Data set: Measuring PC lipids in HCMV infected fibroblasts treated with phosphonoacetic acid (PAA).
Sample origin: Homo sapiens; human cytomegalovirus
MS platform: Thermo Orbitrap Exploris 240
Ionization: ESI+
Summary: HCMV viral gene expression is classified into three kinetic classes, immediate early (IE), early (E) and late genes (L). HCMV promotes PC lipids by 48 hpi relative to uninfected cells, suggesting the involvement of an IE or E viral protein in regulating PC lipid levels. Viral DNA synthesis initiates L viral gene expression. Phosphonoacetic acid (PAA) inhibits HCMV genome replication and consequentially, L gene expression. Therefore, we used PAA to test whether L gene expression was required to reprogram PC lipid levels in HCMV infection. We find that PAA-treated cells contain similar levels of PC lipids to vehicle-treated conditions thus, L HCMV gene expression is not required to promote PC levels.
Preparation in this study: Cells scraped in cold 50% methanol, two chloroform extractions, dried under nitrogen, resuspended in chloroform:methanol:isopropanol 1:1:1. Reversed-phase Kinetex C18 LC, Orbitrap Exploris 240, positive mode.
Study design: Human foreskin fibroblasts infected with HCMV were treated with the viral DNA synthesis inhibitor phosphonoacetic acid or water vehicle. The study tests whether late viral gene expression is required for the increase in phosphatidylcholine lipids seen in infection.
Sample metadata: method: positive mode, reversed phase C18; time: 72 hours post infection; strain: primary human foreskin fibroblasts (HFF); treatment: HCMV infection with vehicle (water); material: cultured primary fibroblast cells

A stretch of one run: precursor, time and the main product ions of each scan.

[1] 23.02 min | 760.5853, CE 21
Strong [over 15%] at m/z 149.0446, 184.0732, 221.0843, 239.0954, 281.0509, 282.0540, 299.0620, 300.0620, 301.0598, 341.0194, 355.0704, 357.0674, 359.0280, 361.0252, 405.4469, 415.0367, 417.0369, 429.0880, 431.0854, 504.1032, 505.1038, 760.5872.

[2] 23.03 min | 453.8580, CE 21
Strong [over 15%] at m/z 453.7863, 453.8579.

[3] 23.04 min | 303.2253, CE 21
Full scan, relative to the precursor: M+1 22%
Strong [over 15%] at m/z 52.1646, 84.7291, 102.1279, 150.2676, 182.6884, 203.0850, 224.4280.

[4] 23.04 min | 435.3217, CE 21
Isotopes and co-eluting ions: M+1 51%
Strong [over 15%] at m/z 89.9622, 92.9004, 95.9443, 98.9844.

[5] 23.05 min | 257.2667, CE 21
Strong [over 15%] at m/z 203.0850, 257.2668.
Weak [up to 15%] at m/z 138.8565, 149.1517, 155.9883.

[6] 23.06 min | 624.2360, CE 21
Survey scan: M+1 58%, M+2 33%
Strong [over 15%] at m/z 75.0278, 98.0825, 101.9375, 105.0965, 185.2058, 189.7912, 193.0811, 203.0851, 207.8738, 221.0851, 239.0948, 243.1151, 295.1042, 421.0686, 624.2357.

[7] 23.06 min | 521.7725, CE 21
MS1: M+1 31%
Strong [over 15%] at m/z 90.7560, 98.7010, 98.7397, 163.4467, 207.4340, 269.1970, 330.8456, 427.6243, 516.5184.

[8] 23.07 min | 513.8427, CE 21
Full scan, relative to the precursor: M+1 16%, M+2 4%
Strong [over 15%] at m/z 54.9973, 122.1329, 203.0854, 288.3432, 302.7530, 364.3852, 408.7860, 471.7956, 489.8062.
Weak [up to 15%] at m/z 191.7814.

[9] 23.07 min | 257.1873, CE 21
Strong [over 15%] at m/z 257.1878.
Weak [up to 15%] at m/z 125.0787, 143.1162, 158.8629, 163.0750, 195.0126, 241.1924, 251.1407.

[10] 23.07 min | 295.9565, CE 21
Strong [over 15%] at m/z 90.9766, 125.1075, 207.1856, 295.9579.
Weak [up to 15%] at m/z 138.9940, 139.8522, 155.1867, 164.0998, 187.8582, 213.8602, 214.0358, 232.8327, 258.8008, 269.0199.

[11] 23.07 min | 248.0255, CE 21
Strong [over 15%] at m/z 174.9736, 248.0255.
Weak [up to 15%] at m/z 95.1096, 98.9533, 211.1067.

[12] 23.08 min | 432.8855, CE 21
Strong [over 15%] at m/z 54.9145, 63.9265, 98.9841, 203.0858, 218.1277, 225.0023, 432.8843.

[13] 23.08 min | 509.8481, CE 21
Strong [over 15%] at m/z 80.0131, 102.0082, 134.1588, 134.9400, 155.0813, 196.9688, 215.1504, 251.1535, 422.8073, 467.8016.

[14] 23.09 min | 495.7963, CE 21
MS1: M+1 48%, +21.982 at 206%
Strong [over 15%] at m/z 52.9923, 58.0336, 154.8704, 156.9994, 247.2494.

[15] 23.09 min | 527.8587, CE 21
Strong [over 15%] at m/z 338.4196, 351.1949, 352.4209, 415.7655, 470.0175, 506.5449.

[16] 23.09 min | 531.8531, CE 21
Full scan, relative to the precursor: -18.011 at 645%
Strong [over 15%] at m/z 67.0445, 72.9080, 93.9492, 100.0382, 132.0815, 153.0102, 303.8994, 529.8422.

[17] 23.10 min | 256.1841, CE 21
Strong [over 15%] at m/z 256.1842.
Weak [up to 15%] at m/z 125.1072, 147.0298, 194.0092, 222.7405.

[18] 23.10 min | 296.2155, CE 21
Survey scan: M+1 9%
Strong [over 15%] at m/z 125.1073, 207.1856, 296.2155.
Weak [up to 15%] at m/z 78.9760, 90.9767, 108.0148, 214.0447, 223.1305.

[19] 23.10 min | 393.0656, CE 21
Strong [over 15%] at m/z 122.1359, 149.0233, 150.0265, 248.9142, 261.8730, 266.9232, 308.9698, 324.0189, 393.0663.

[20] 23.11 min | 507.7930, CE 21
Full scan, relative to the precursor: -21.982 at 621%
Strong [over 15%] at m/z 80.9961, 99.0420, 120.0363, 196.8899, 226.9933, 266.7458, 330.8449, 492.5427.

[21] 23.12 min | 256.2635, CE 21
Strong [over 15%] at m/z 256.2635.
Weak [up to 15%] at m/z 90.9766, 93.0156, 95.9991, 107.8757, 125.1075, 194.0095, 203.0853.

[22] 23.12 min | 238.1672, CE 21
Strong [over 15%] at m/z 132.0890, 203.0853, 238.1671.
Weak [up to 15%] at m/z 131.0856.

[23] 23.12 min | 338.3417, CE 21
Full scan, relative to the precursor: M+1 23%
Strong [over 15%] at m/z 203.0857, 338.3417.
Weak [up to 15%] at m/z 81.0884, 86.9705, 88.0769.

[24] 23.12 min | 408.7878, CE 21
Strong [over 15%] at m/z 55.3814, 135.1459, 140.5780, 158.9634, 242.6432, 271.6556, 318.7934.

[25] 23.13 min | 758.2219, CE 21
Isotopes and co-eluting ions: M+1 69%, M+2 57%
Strong [over 15%] at m/z 203.0862, 299.0618, 359.0290, 415.0366, 758.2216.
Weak [up to 15%] at m/z 149.0450, 167.0555, 178.1149, 184.0731, 221.0846, 225.0427, 239.0951, 281.0516, 341.0181, 346.4107, 355.0694, 406.2754, 429.0890, 503.1068, 690.4859, 703.3486, 725.8798.

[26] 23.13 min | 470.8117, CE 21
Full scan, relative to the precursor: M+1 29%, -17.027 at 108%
Strong [over 15%] at m/z 56.0155, 138.0304, 151.0413, 157.8597, 198.0118, 280.8608, 318.2150, 323.1226, 348.0572, 348.0844, 360.0080, 363.7902, 408.7881.

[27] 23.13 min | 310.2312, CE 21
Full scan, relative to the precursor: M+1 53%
Strong [over 15%] at m/z 125.1073, 207.1857, 310.2309.
Weak [up to 15%] at m/z 161.9581.

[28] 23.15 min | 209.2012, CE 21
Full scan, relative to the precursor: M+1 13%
Strong [over 15%] at m/z 209.2012.
Weak [up to 15%] at m/z 49.0060, 71.0455, 80.0169, 115.1466, 130.9416, 132.1778, 149.0235.

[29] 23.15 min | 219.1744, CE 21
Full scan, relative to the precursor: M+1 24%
Strong [over 15%] at m/z 219.1744.
Weak [up to 15%] at m/z 84.0326, 128.0743, 142.8987.

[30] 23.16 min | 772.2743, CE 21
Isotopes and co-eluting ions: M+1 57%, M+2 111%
Strong [over 15%] at m/z 127.8266, 214.7969, 221.0859, 300.6799, 466.2227, 476.5827, 493.0228, 559.1191, 744.7102, 772.2690.

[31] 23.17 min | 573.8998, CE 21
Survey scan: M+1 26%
Strong [over 15%] at m/z 61.9918, 64.7997, 68.7836, 72.6507, 86.2354, 96.4860, 110.6692, 121.5893, 135.9025, 231.3800, 404.4434.

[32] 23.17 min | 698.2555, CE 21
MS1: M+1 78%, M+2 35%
Strong [over 15%] at m/z 202.0779, 221.0848, 225.0428, 239.0950, 295.1025, 299.0621, 369.1231, 698.2559.
Weak [up to 15%] at m/z 128.9281, 149.0452, 149.0996, 202.0130, 291.2011, 327.6739.

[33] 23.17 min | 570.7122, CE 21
Strong [over 15%] at m/z 202.0775, 203.0846.
Weak [up to 15%] at m/z 64.9775, 69.8826, 128.1245, 173.8132.

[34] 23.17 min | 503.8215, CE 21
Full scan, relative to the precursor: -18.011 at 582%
Strong [over 15%] at m/z 202.0778, 203.0853.
Weak [up to 15%] at m/z 115.9923, 169.0560, 195.9211, 199.9245, 231.0374.

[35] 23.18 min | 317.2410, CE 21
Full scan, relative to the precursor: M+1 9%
Strong [over 15%] at m/z 102.1278, 202.0777.
Weak [up to 15%] at m/z 61.0592, 79.8957, 173.1965, 185.1169, 191.7927, 203.0845, 278.3014.

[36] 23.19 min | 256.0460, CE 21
Strong [over 15%] at m/z 194.0093, 202.0778, 256.0456.
Weak [up to 15%] at m/z 83.0549, 117.9408, 244.2632.

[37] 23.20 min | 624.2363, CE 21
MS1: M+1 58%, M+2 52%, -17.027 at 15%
Strong [over 15%] at m/z 221.0845, 295.1027, 339.3997, 452.0798, 607.2045, 624.2365.

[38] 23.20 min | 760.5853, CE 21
Strong [over 15%] at m/z 149.0452, 184.0737, 202.0779, 203.0858, 221.0846, 281.0518, 299.0610, 300.0638, 301.0592, 355.0706, 357.0678, 359.0282, 360.0294, 415.0377, 417.0334, 430.0894, 431.0863, 505.1065, 760.5849.
Weak [up to 15%] at m/z 150.0882, 194.0272, 283.0497.

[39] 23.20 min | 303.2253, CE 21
Strong [over 15%] at m/z 102.1280, 113.0704, 202.0775, 232.0655.

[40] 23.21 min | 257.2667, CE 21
Strong [over 15%] at m/z 202.0776, 257.2671.
Weak [up to 15%] at m/z 67.9949, 101.8682, 170.8500, 203.0840.

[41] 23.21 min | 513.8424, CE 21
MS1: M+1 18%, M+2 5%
Strong [over 15%] at m/z 199.0786, 232.9602, 240.2816, 271.2397, 408.7872, 440.9557, 471.7959.

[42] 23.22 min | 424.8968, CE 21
Strong [over 15%] at m/z 57.0049, 96.9697, 152.0712, 154.0926, 158.9642, 166.9484, 300.9190, 319.0376, 324.7772, 424.8959.

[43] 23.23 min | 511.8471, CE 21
Strong [over 15%] at m/z 90.0254, 104.0119, 136.8238, 144.0321, 321.7653.

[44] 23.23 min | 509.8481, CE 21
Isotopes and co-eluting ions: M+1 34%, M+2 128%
Strong [over 15%] at m/z 203.0850.
Weak [up to 15%] at m/z 118.9829, 163.8040, 240.9677, 453.2879.

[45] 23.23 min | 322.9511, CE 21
Strong [over 15%] at m/z 73.0773, 115.7661, 121.4325, 140.7036, 153.7125, 217.2903, 288.5434, 289.5350, 322.9510.

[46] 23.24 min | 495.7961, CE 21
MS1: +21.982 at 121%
Strong [over 15%] at m/z 203.0857, 475.3775.
Weak [up to 15%] at m/z 121.0849, 122.0601.

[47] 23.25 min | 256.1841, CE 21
Strong [over 15%] at m/z 256.1842.
Weak [up to 15%] at m/z 57.9244, 74.0376, 74.9800, 78.9609, 147.1889, 156.1890, 194.0092, 195.1492, 201.0695, 221.0342, 246.2610.

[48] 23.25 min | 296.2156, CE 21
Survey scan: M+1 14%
Strong [over 15%] at m/z 90.9766, 125.1073, 207.1856, 296.2153.
Weak [up to 15%] at m/z 114.9384, 115.9154, 284.3435.

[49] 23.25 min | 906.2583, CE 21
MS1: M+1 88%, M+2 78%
Strong [over 15%] at m/z 355.0706, 906.2595.
Weak [up to 15%] at m/z 134.0916, 199.8071, 319.6712, 401.0659, 489.8135, 563.4789, 641.8340.

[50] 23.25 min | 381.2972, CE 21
Strong [over 15%] at m/z 69.9636, 96.8992, 110.1302, 200.0616, 262.0685.

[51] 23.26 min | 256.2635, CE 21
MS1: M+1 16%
Strong [over 15%] at m/z 256.2635.
Weak [up to 15%] at m/z 55.9125, 65.9866, 87.0766, 96.0493, 102.9307, 127.1292, 130.9154, 194.0092, 203.0854.

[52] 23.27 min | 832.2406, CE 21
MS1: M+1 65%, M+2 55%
Strong [over 15%] at m/z 203.0851, 355.0703, 832.2412.
Weak [up to 15%] at m/z 126.9372, 132.1489, 154.0575, 173.0240, 221.0844, 239.0951, 251.0009, 276.9415, 281.0516, 299.0617, 316.7876, 359.0298, 391.0462, 415.0361, 429.0884, 677.0894, 812.7027.

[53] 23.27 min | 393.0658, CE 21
Strong [over 15%] at m/z 71.0859, 112.1386, 130.1285, 131.1665, 148.1164, 149.0235, 203.0858, 243.2692, 332.8876.

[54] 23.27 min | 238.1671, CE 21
Strong [over 15%] at m/z 203.0860, 238.1673.
Weak [up to 15%] at m/z 106.0024, 131.0856, 132.0888, 172.8390, 182.0815.

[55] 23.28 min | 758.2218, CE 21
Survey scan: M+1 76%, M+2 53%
Strong [over 15%] at m/z 299.0615, 359.0288, 503.1076, 758.2214.
Weak [up to 15%] at m/z 137.0906, 149.0448, 167.0556, 184.0733, 221.0849, 225.0426, 239.0949, 262.9165, 281.0512, 341.0176, 344.9774, 355.0707, 415.0377, 429.0883, 478.9956, 515.9257.

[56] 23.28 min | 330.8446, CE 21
Strong [over 15%] at m/z 127.0847, 203.0856, 287.1732, 330.8441.

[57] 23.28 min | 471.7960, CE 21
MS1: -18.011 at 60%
Strong [over 15%] at m/z 54.8975, 58.9731, 203.0854, 297.8221.

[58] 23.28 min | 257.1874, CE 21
Strong [over 15%] at m/z 257.1875.
Weak [up to 15%] at m/z 67.0394, 192.1125, 196.0047.

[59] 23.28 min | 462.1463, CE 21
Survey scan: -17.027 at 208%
Strong [over 15%] at m/z 82.1134, 203.0860, 320.0136.
Weak [up to 15%] at m/z 108.9087, 123.9790, 421.2917.

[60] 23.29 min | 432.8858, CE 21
Strong [over 15%] at m/z 98.9843, 194.8216, 279.2510, 432.8843.

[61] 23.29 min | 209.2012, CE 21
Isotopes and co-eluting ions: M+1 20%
Strong [over 15%] at m/z 209.2011.
Weak [up to 15%] at m/z 48.0447, 93.0289, 134.1319, 163.1479, 191.1786.

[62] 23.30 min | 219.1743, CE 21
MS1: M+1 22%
Strong [over 15%] at m/z 219.1743.
Weak [up to 15%] at m/z 59.8929.

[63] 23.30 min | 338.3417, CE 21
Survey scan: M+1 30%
Strong [over 15%] at m/z 338.3420.
Weak [up to 15%] at m/z 56.0012, 100.9071, 154.0524, 198.7720, 256.2627, 259.7553.
